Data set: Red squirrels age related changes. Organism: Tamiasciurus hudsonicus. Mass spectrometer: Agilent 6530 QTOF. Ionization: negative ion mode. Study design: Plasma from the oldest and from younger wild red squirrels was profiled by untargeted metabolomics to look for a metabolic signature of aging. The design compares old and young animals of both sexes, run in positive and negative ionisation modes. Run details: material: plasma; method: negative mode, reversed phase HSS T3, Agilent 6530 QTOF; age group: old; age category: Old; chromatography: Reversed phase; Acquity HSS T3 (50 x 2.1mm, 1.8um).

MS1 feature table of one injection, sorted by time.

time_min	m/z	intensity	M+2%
22.96	994.724	4.0e3	36
22.96	134.892	4.0e3	-
22.96	644.436	3.4e3	-
22.96	727.606	2.9e3	-
22.96	458.157	2.9e3	-
22.96	179.056	2.8e3	-
22.96	684.422	2.7e3	66
22.96	940.684	2.6e3	-
22.96	957.711	2.6e3	98
22.96	721.462	2.5e3	-
22.96	645.442	2.4e3	-
22.96	384.251	2.4e3	-
22.96	325.186	2.3e3	-
22.96	676.463	2.3e3	-
22.96	657.405	2.0e3	-
22.96	762.478	2.0e3	-
22.96	796.503	1.9e3	-
22.96	818.518	1.9e3	-
22.96	426.173	1.8e3	-
22.96	215.034	1.8e3	-
22.96	639.555	1.7e3	-
22.96	379.176	1.7e3	-
22.96	571.435	1.7e3	-
22.96	961.722	1.5e3	-
22.96	822.504	1.5e3	-
22.96	117.929	1.5e3	-
22.97	688.458	2.7e3	-
22.97	417.332	2.6e3	-
22.97	941.685	2.6e3	-
22.97	710.467	2.4e3	-
22.97	723.479	2.2e3	-
22.97	446.174	2.1e3	-
22.97	403.306	2.1e3	-
22.97	384.258	1.9e3	-
22.97	931.687	1.9e3	-
22.97	827.514	1.8e3	-
22.97	998.685	1.5e3	-
22.97	98.940	1.5e3	-
22.98	814.522	6.2e3	-
22.98	755.524	5.9e3	-
22.98	832.638	5.4e3	-
22.98	508.339	5.0e3	-
22.98	768.483	2.7e3	-
22.98	749.466	1.9e3	-
22.98	599.178	1.8e3	-
22.98	759.473	1.7e3	-
22.98	682.435	1.5e3	-
22.99	836.523	3.6e3	-
22.99	951.689	3.6e3	-
22.99	842.518	2.5e3	-
22.99	952.675	2.2e3	-
23.00	597.370	7.4e3	-
23.00	635.497	4.5e3	-
23.00	573.476	4.0e3	-
23.00	843.622	2.9e3	-
23.00	824.506	2.8e3	-
23.00	586.367	2.7e3	-
23.00	396.199	1.9e3	-
23.00	953.690	1.8e3	-
23.00	399.251	4.0e3	-
23.00	842.531	2.5e3	-
23.00	664.423	2.0e3	-
23.00	634.425	2.0e3	-
23.00	895.569	1.9e3	-
23.00	451.342	1.9e3	-
23.01	678.456	6.0e3	-
23.01	531.347	4.9e3	40
23.01	429.181	4.3e3	58
23.01	758.466	3.1e3	-
23.01	924.551	2.8e3	-
23.01	599.187	1.7e3	-
23.02	410.178	4.0e3	-
23.02	788.511	2.1e3	-
23.02	423.345	1.8e3	-
23.02	922.575	1.8e3	-
23.02	657.532	1.7e3	-
23.02	585.183	1.5e3	-
23.03	866.541	4.0e3	-
23.03	906.590	3.6e3	-
23.03	944.562	2.4e3	-
23.03	880.551	2.2e3	-
23.03	760.476	2.1e3	-
23.03	909.564	1.8e3	-
23.04	407.317	6.7e3	-
23.04	904.582	5.1e3	-
23.04	892.557	5.0e3	-
23.04	932.561	1.7e3	-
23.04	968.553	1.6e3	-
23.05	337.236	9.0e3	-
23.05	442.203	7.8e3	-
23.05	615.538	5.4e3	-
23.05	666.452	4.6e3	-
23.05	772.494	4.0e3	-
23.05	826.517	3.9e3	-
23.05	910.586	3.7e3	37
23.05	713.512	2.9e3	-
23.05	398.179	2.9e3	-
23.05	456.191	2.7e3	-
23.05	970.549	1.8e3	-
23.05	830.520	9.6e3	-
23.05	825.521	3.3e3	-
23.05	315.253	2.4e3	-
23.05	369.176	2.2e3	-
23.05	818.533	1.9e3	-
23.05	623.428	1.7e3	-
23.05	881.545	1.6e3	-
23.06	704.471	6.3e3	-
23.06	705.473	4.9e3	-
23.06	599.502	2.6e3	-
23.06	716.470	2.5e3	-
23.06	714.501	2.3e3	-
23.06	942.565	2.3e3	-
23.06	703.480	1.9e3	-
23.06	660.443	1.9e3	-
23.06	941.710	1.6e3	-
23.06	695.436	1.5e3	-
23.07	742.487	8.5e3	37
23.07	653.555	7.6e3	-
23.07	407.189	5.5e3	-
23.07	637.517	5.3e3	-
23.07	717.469	4.4e3	-
23.07	698.455	3.7e3	-
23.07	343.241	2.8e3	-
23.07	979.726	2.4e3	-
23.07	365.224	2.3e3	-
23.07	719.469	2.2e3	-
23.07	794.504	2.1e3	-
23.07	353.268	1.7e3	-
23.07	426.167	1.7e3	-
23.07	756.471	1.6e3	-
23.07	967.728	1.5e3	-
23.07	487.319	1.5e3	-
23.08	455.198	4.7e3	-
23.08	875.550	4.3e3	-
23.08	730.483	3.0e3	-
23.08	457.194	2.4e3	-
23.08	774.503	2.3e3	-
23.08	437.208	1.8e3	-
23.09	822.514	5.7e3	-
23.09	831.525	4.9e3	-
23.09	731.484	2.5e3	-
23.09	942.559	2.1e3	-
23.09	909.555	2.1e3	-
23.09	837.529	1.9e3	-
23.10	902.569	9.4e3	-
23.10	882.549	6.1e3	-
23.10	436.193	4.2e3	-
23.10	891.544	3.2e3	-
23.10	463.370	3.0e3	-
23.10	494.200	2.9e3	-
23.10	820.523	2.4e3	-
23.10	986.550	2.2e3	54
23.10	499.375	1.8e3	-
23.10	896.583	1.8e3	-
23.10	784.490	1.7e3	-
23.10	894.602	6.3e3	-
23.10	925.560	1.8e3	-
23.10	723.487	1.6e3	-
23.10	539.362	1.5e3	-
23.11	928.560	2.9e3	-
23.11	725.507	1.7e3	-
23.12	770.498	4.2e3	-
23.12	481.349	2.9e3	-
23.12	711.502	1.9e3	-
23.12	423.225	1.6e3	-
23.13	848.535	7.1e3	-
23.13	838.525	4.7e3	-
23.13	425.264	3.6e3	-
23.13	910.569	3.4e3	-
23.13	363.252	3.2e3	-
23.13	597.357	2.4e3	-
23.13	530.237	2.4e3	-
23.13	773.512	1.8e3	-
23.13	462.370	1.7e3	-
23.13	486.207	1.6e3	-
23.13	804.533	1.5e3	-
23.14	926.548	5.6e3	-
23.14	468.218	5.6e3	17
23.14	424.195	3.0e3	-
23.14	610.409	2.8e3	-
23.14	774.521	2.1e3	-
23.14	855.541	2.0e3	-
23.14	806.551	1.9e3	-
23.14	800.535	1.9e3	66
23.15	842.554	1.0e4	30
23.15	715.488	1.7e3	-
23.15	994.533	1.6e3	-
23.15	595.304	1.9e3	-
23.15	754.499	1.5e3	-
23.16	968.542	3.4e3	-
23.16	362.947	2.2e3	-
23.16	906.553	1.4e3	-
23.17	217.952	9.3e3	-
23.17	849.547	3.0e3	-
23.17	192.929	1.9e3	-
23.18	506.235	4.4e3	16
23.18	401.267	3.1e3	-
23.18	462.206	2.8e3	-
23.18	452.188	1.6e3	-
23.19	163.898	3.3e3	-
